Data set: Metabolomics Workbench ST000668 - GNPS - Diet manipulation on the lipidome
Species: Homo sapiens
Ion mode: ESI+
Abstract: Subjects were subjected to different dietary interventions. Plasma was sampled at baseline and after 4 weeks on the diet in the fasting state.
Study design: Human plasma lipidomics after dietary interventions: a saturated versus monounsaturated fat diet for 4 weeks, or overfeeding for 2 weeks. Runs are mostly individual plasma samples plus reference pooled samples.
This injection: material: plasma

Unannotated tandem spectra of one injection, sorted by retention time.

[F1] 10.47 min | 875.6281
575.499	79
576.503	98
577.514	74
578.518	82
601.515	81
602.519	100
603.535	13
604.534	25
858.759	43
872.982	7

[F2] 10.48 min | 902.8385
576.504	7
577.514	6
578.519	6
600.505	10
601.515	41
602.520	100
603.524	93
604.536	59
605.539	58
885.779	38

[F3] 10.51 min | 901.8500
578.520	9
599.501	25
600.505	33
601.514	100
602.518	91
603.531	79
604.534	71
627.532	9
628.535	15
884.774	59

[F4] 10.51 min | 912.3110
599.502	11
600.505	21
601.516	51
602.521	100
603.533	40
604.536	80
628.534	8
884.773	13
901.803	13
912.313	32

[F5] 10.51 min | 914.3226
601.517	6
602.520	13
604.535	11
608.857	8
609.865	24
610.872	25
611.878	19
612.884	10
912.310	16
914.326	100

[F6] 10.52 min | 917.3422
609.864	4
610.870	5
611.878	9
612.882	63
613.890	42
614.893	3
912.310	1
914.323	13
917.340	100

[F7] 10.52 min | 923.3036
611.874	8
612.884	100
613.891	53
614.893	4
917.345	51
923.304	32

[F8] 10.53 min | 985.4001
88.113	3
102.128	4
612.883	5
613.889	3
917.342	6
923.306	11
970.705	5
970.878	100
985.407	19

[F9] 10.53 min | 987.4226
88.113	16
612.881	3
905.757	4
917.341	6
923.300	9
970.875	85
984.895	3
985.405	34
985.896	17
987.421	100

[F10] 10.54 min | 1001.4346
102.128	8
905.756	5
923.305	4
970.874	42
985.408	15
985.894	10
987.420	100
987.899	4
1001.433	32

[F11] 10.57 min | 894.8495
88.113	13
563.501	55
565.517	16
575.500	17
577.515	20
589.517	36
591.532	5
603.532	20
862.783	100
894.841	65

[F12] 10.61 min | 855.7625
239.236	2
549.486	4
551.502	59
577.517	100
579.531	3
850.782	6
